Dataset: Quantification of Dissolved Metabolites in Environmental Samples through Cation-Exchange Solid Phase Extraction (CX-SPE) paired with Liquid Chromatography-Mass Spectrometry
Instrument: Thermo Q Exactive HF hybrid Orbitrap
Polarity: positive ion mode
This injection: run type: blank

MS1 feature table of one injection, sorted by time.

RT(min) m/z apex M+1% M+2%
3.04 608.121 5.1e4 - -
3.04 97.065 2.8e4 - -
3.04 117.103 2.4e4 - -
3.04 183.102 2.3e4 - -
3.04 183.113 2.3e4 - -
3.04 680.480 2.1e4 - -
3.05 186.113 2.6e4 - -
3.07 278.139 2.7e4 - -
3.08 318.301 1.8e4 - -
3.10 202.155 2.9e4 - -
3.10 155.118 1.9e4 - -
3.11 131.076 5.2e4 - -
3.11 120.056 4.0e4 - -
3.11 216.066 3.3e4 - -
3.11 160.007 2.4e4 - -
3.11 126.055 2.1e4 - -
3.13 175.039 7.0e4 - -
3.13 156.113 3.9e4 - -
3.13 209.102 3.1e4 - -
3.13 252.049 3.0e4 - -
3.13 254.160 2.3e4 - -
3.13 137.071 2.2e4 - -
3.13 298.201 1.6e4 - -
3.15 540.535 2.4e4 - -
3.15 394.190 2.4e4 - -
3.15 226.122 2.2e4 - -
3.15 153.077 2.2e4 - -
3.15 112.062 2.0e4 - -
3.15 258.243 1.7e4 - -
3.16 339.621 7.2e4 31 -
3.16 298.165 4.1e4 - -
3.16 254.139 2.3e4 - -
3.16 244.118 2.3e4 - -
3.16 194.129 1.8e4 - -
3.18 145.105 3.3e4 - -
3.18 190.098 3.2e4 - -
3.18 156.139 2.4e4 - -
3.18 210.185 2.2e4 - -
3.19 141.066 4.0e4 - -
3.19 208.170 2.7e4 - -
3.19 117.066 2.3e4 - -
3.21 195.088 2.3e4 - -
3.21 124.112 1.8e4 - -
3.21 114.067 1.7e4 - -
3.22 238.097 5.2e4 - -
3.22 127.021 4.6e4 - -
3.22 121.029 2.3e4 - -
3.22 161.096 2.2e4 - -
3.22 493.327 2.0e4 - -
3.24 134.071 2.7e4 - -
3.24 110.080 2.3e4 - -
3.24 154.123 2.2e4 - -
3.26 460.270 4.6e4 - -
3.26 123.056 2.3e4 - -
3.26 222.149 2.0e4 - -
3.26 436.343 2.0e4 - -
3.26 183.102 2.0e4 - -
3.26 227.814 1.8e4 - -
3.26 214.180 1.8e4 - -
3.27 172.097 2.5e4 - -
3.27 162.055 2.4e4 - -
3.27 84.081 2.3e4 - -
3.27 163.087 1.9e4 - -
3.29 94.053 2.2e4 - -
3.29 207.124 2.2e4 - -
3.30 156.066 9.1e4 - -
3.30 178.058 3.8e4 - -
3.30 162.103 3.4e4 - -
3.30 246.182 2.0e4 - -
3.30 708.512 1.7e4 - -
3.32 93.035 3.2e4 - -
3.32 198.186 2.8e4 - -
3.32 179.118 2.3e4 - -
3.32 67.030 1.9e4 - -
3.33 186.113 2.5e4 - -
3.33 680.481 2.5e4 - -
3.33 150.092 2.4e4 - -
3.33 279.160 2.4e4 - -
3.33 121.065 2.0e4 - -
3.35 397.398 2.6e4 - -
3.35 120.066 2.4e4 - -
3.35 216.124 2.3e4 - -
3.35 461.139 2.1e4 - -
3.35 256.264 1.9e4 - -
3.37 131.163 2.3e4 - -
3.37 180.113 1.7e4 - -
3.38 303.109 3.3e4 - -
3.38 226.122 2.9e4 - -
3.38 131.082 2.7e4 - -
3.38 218.139 2.7e4 - -
3.38 127.050 2.1e4 - -
3.38 217.107 2.0e4 - -
3.38 250.144 1.9e4 - -
3.40 137.108 3.7e4 - -
3.40 96.058 2.6e4 - -
3.40 398.126 2.1e4 - -
3.40 253.064 1.9e4 - -
3.40 252.113 1.9e4 - -
3.40 82.053 1.9e4 - -
3.40 183.113 1.8e4 - -
3.41 139.050 1.3e5 - -
3.41 93.045 6.5e4 - -
3.41 251.991 4.7e4 - -
3.41 176.092 3.4e4 - -
3.41 238.108 2.3e4 - -
3.41 199.049 1.9e4 - -
3.41 663.454 1.7e4 - -
3.43 532.440 3.5e4 - -
3.43 151.012 2.6e4 - -
3.43 78.956 2.3e4 - -
3.44 150.113 7.0e4 - -
3.44 184.097 2.3e4 - -
3.44 141.102 1.9e4 - -
3.44 124.112 1.5e4 - -
3.46 209.013 2.7e4 - -
3.46 215.103 2.4e4 - -
3.46 102.067 1.9e4 - -
3.46 370.234 1.8e4 - -
3.48 187.079 6.7e4 - -
3.48 308.197 1.9e4 - -
3.48 167.155 1.7e4 - -
3.49 288.144 2.9e4 - -
3.49 278.139 2.1e4 - -
3.49 172.133 1.7e4 - -
3.51 144.138 3.5e4 - -
3.51 96.058 2.2e4 - -
3.51 299.160 2.2e4 - -
3.51 167.118 2.1e4 - -
3.51 391.190 2.1e4 - -
3.51 211.108 1.9e4 - -
3.51 127.050 1.9e4 - -
3.52 294.134 2.6e4 - -
3.52 355.103 2.0e4 - -
3.52 337.184 2.0e4 - -
3.52 147.984 2.0e4 - -
3.52 213.160 2.0e4 - -
3.52 240.142 1.9e4 - -
3.52 110.097 1.8e4 - -
3.52 161.096 1.8e4 - -
3.52 493.327 1.6e4 - -
3.54 217.107 2.9e4 - -
3.54 230.248 2.1e4 - -
3.56 202.108 1.9e4 - -
3.57 346.155 4.3e4 - -
3.57 199.049 2.3e4 - -
3.57 151.012 2.3e4 - -
3.57 208.133 1.8e4 - -
3.57 192.102 1.7e4 - -
3.59 294.952 3.3e4 - -
3.59 381.239 2.6e4 - -
3.59 195.088 2.4e4 - -
3.59 67.030 2.2e4 - -
3.59 117.103 2.1e4 - -
3.59 149.060 1.9e4 - -
3.59 344.229 1.9e4 - -
3.59 245.113 1.9e4 - -
3.59 370.186 1.7e4 - -
3.60 120.056 3.5e4 - -
3.60 100.087 3.3e4 - -
3.60 209.129 3.0e4 - -
3.60 117.066 2.9e4 - -
3.60 141.114 2.0e4 - -
3.60 246.134 2.0e4 - -
3.60 436.343 1.7e4 - -
3.62 318.123 2.6e4 - -
3.62 125.043 2.3e4 - -
3.62 264.123 2.0e4 - -
3.62 172.097 1.7e4 - -
3.63 97.085 2.3e4 - -
3.67 215.110 1.3e5 - -
3.67 182.970 5.5e4 - -
3.67 112.062 3.3e4 - -
3.67 84.081 2.9e4 - -
3.67 407.050 2.7e4 - -
3.67 130.006 2.6e4 - -
3.67 82.053 2.5e4 - -
3.67 244.118 2.1e4 - -
3.67 148.112 2.1e4 - -
3.67 605.145 2.1e4 - -
3.67 412.992 2.1e4 - -
3.67 227.184 2.0e4 - -
3.67 110.080 1.9e4 - -
3.68 123.056 2.5e4 - -
3.68 280.170 2.4e4 - -
3.68 105.034 2.1e4 - -
3.70 394.058 3.1e4 - -
3.70 324.077 2.8e4 - -
3.70 168.102 2.5e4 - -
3.70 242.139 2.5e4 - -
3.70 186.113 2.1e4 - -
3.70 277.155 2.1e4 - -
3.70 410.375 2.0e4 - -
3.70 227.809 1.9e4 - -
3.71 189.095 4.9e4 - -
3.71 479.119 4.3e4 - -
3.71 323.077 2.8e4 - -
3.71 180.066 2.4e4 - -
3.71 186.149 2.4e4 - -
3.71 61.062 2.4e4 - -
3.71 175.098 2.1e4 - -
3.71 436.343 2.1e4 - -
3.71 337.184 2.0e4 - -
3.71 134.097 2.0e4 - -
3.71 94.053 1.8e4 - -
3.73 170.100 8.3e4 - -
3.73 126.055 7.9e4 - -
3.73 371.229 2.5e4 - -
3.73 175.116 2.4e4 - -
3.73 680.480 2.4e4 - -
3.73 286.202 2.2e4 - -
3.73 220.170 2.1e4 - -
3.73 355.103 2.0e4 - -
3.73 218.211 1.7e4 - -
3.74 224.092 2.5e4 - -
3.74 121.029 2.1e4 - -
3.74 190.098 2.1e4 - -
3.74 255.207 2.1e4 - -
3.74 149.060 1.7e4 - -
3.74 113.060 1.6e4 - -
3.76 151.033 1.9e4 - -
3.78 172.091 8.5e4 - -
3.78 250.107 3.0e4 - -
3.78 207.113 3.0e4 - -
3.78 139.098 2.7e4 - -
3.78 197.983 2.6e4 - -
3.78 216.114 2.0e4 - -
3.78 215.103 1.9e4 - -
3.79 154.080 6.4e4 - -
3.79 410.184 2.1e4 - -
3.79 318.301 2.0e4 - -
3.79 398.265 1.7e4 - -
3.79 493.327 1.7e4 - -
3.79 135.044 1.6e4 - -
3.81 273.976 5.6e4 - -
3.81 227.110 2.2e4 - -
3.81 108.056 2.0e4 - -
3.81 141.102 1.8e4 - -
3.81 279.159 1.7e4 - -
3.82 310.046 8.9e4 - -
3.82 346.118 6.0e4 - -
3.82 485.064 4.1e4 - -
3.82 168.066 2.6e4 - -
3.82 244.154 2.5e4 - -
3.82 358.234 2.4e4 - -
3.82 708.512 2.3e4 - -
3.82 250.144 2.3e4 - -
3.82 173.071 2.0e4 - -
3.82 180.113 1.6e4 - -
3.84 179.118 3.1e4 - -
3.84 475.298 2.7e4 - -
3.84 247.166 2.1e4 - -
3.84 242.139 1.9e4 - -
3.84 385.197 1.8e4 - -
3.85 136.039 4.6e4 - -
3.85 154.050 3.2e4 - -
3.85 147.055 2.8e4 - -
3.85 209.092 1.9e4 - -
3.87 210.149 4.1e4 - -
3.87 102.067 2.5e4 - -
3.87 164.107 2.2e4 - -
3.89 103.087 1.3e5 - -
3.89 98.061 8.9e4 - -
3.89 142.098 4.9e4 - -
3.89 145.097 4.6e4 - -
3.89 232.166 3.6e4 - -
3.89 294.207 3.2e4 - -
3.89 86.097 2.5e4 - -
3.89 246.134 2.4e4 - -
3.89 183.102 2.4e4 - -
3.89 174.149 2.1e4 - -
3.89 261.160 2.0e4 - -
3.89 114.067 1.9e4 - -
3.89 232.027 1.7e4 - -
3.90 132.102 1.1e5 - -
3.90 206.118 8.7e4 - -
3.90 270.170 6.2e4 - -
3.90 207.018 5.9e4 - -
3.90 280.191 4.6e4 - -
3.90 228.160 2.7e4 - -
3.90 202.144 2.6e4 - -
3.90 225.123 2.5e4 - -
3.90 268.191 2.4e4 - -
3.90 183.113 2.3e4 - -
3.90 484.058 2.1e4 - -
3.90 254.139 2.0e4 - -
3.92 252.196 4.7e4 - -
3.92 128.071 4.2e4 - -
3.92 244.264 2.8e4 - -
3.92 148.039 2.4e4 - -
3.92 84.045 2.4e4 - -
3.92 216.124 2.0e4 - -
3.92 406.204 2.0e4 - -
3.92 281.186 1.9e4 - -
3.92 436.342 1.9e4 - -
3.93 298.202 8.7e4 - -
3.93 154.123 2.4e4 - -
3.93 132.056 2.3e4 - -
3.93 111.044 2.3e4 - -
3.93 163.039 2.2e4 - -
3.93 168.138 2.1e4 - -
3.95 238.180 8.1e4 - -
3.95 226.144 2.2e4 - -
3.96 315.301 3.8e4 - -
3.96 259.075 2.5e4 - -
3.96 540.535 2.3e4 - -
3.96 67.030 2.1e4 - -
3.96 124.112 2.1e4 - -
3.98 230.248 9.3e4 - -
3.98 80.949 4.9e4 - -
3.98 145.016 2.2e4 - -
3.98 227.184 2.1e4 - -
3.98 180.113 2.0e4 - -
3.98 211.108 1.9e4 - -
3.98 167.118 1.9e4 - -
3.98 186.113 1.9e4 - -
3.98 234.185 1.8e4 - -
4.00 277.155 2.1e4 - -
4.00 91.042 1.6e4 - -
4.01 135.044 2.2e4 - -
4.03 288.207 2.1e4 - -
4.03 245.113 2.1e4 - -
4.03 283.166 2.0e4 - -
4.03 190.098 1.8e4 - -
4.03 663.453 1.7e4 - -
4.03 266.139 1.5e4 - -
4.04 161.005 2.8e4 - -
4.04 148.112 1.5e4 - -
4.06 113.060 2.0e4 - -
4.06 255.207 1.7e4 - -
4.08 436.343 2.1e4 - -
4.08 300.181 1.9e4 - -
4.09 205.097 4.4e4 - -
4.09 213.160 2.3e4 - -
4.09 96.058 2.2e4 - -
4.09 175.098 2.1e4 - -
4.09 235.108 1.9e4 - -
4.09 164.118 1.6e4 - -
4.11 288.196 5.4e4 - -
4.11 252.940 2.8e4 - -
4.11 302.223 2.7e4 - -
4.11 240.123 2.2e4 - -
4.11 78.956 2.2e4 - -
4.11 166.123 2.1e4 - -
4.11 139.098 2.0e4 - -
4.11 209.103 2.0e4 - -
4.11 113.084 1.7e4 - -
4.12 114.055 2.7e4 - -
4.12 252.138 2.0e4 - -
4.12 306.170 1.6e4 - -
4.14 137.071 2.5e4 - -
4.14 189.020 2.5e4 - -
4.14 131.082 2.3e4 - -
4.14 202.108 1.8e4 - -
4.14 180.109 1.7e4 - -
4.16 201.095 1.2e5 - -
4.16 167.082 2.1e4 - -
4.17 178.053 1.1e5 - -
4.17 186.222 3.8e4 - -
4.17 461.139 2.6e4 - -
4.17 161.096 2.2e4 - -
4.17 237.123 1.9e4 - -
4.17 101.108 1.9e4 - -
4.17 126.055 1.9e4 - -
4.17 397.398 1.8e4 - -
4.19 172.097 3.5e4 - -
4.19 252.123 2.9e4 - -
4.19 314.180 2.4e4 - -
4.19 136.076 2.3e4 - -
4.19 445.667 2.2e4 - -
4.19 550.709 2.1e4 - -
4.19 153.077 1.9e4 - -
4.19 319.055 1.9e4 - -
4.19 220.170 1.9e4 - -
4.20 344.228 1.8e4 - -
4.20 382.201 1.7e4 - -
4.20 108.069 1.6e4 - -
4.22 258.170 1.0e5 - -
4.22 358.163 3.4e4 - -
4.22 224.100 3.0e4 - -
4.22 416.021 2.8e4 - -
4.22 244.097 2.4e4 - -
4.22 288.207 2.2e4 - -
4.22 244.154 2.1e4 - -
4.22 286.202 2.0e4 - -
4.22 246.134 2.0e4 - -
4.22 180.113 1.8e4 - -
4.22 86.097 1.6e4 - -
4.24 65.027 5.4e4 - -
4.24 82.066 2.7e4 - -
4.24 247.166 2.5e4 - -
4.24 381.239 2.1e4 - -
4.24 167.118 2.1e4 - -
4.24 147.055 1.9e4 - -
4.24 354.337 1.6e4 - -
4.25 284.150 2.8e4 - -
4.25 117.103 2.5e4 - -
4.25 244.118 2.2e4 - -
4.25 114.067 2.1e4 - -
4.25 261.160 2.1e4 - -
4.25 323.077 2.0e4 - -
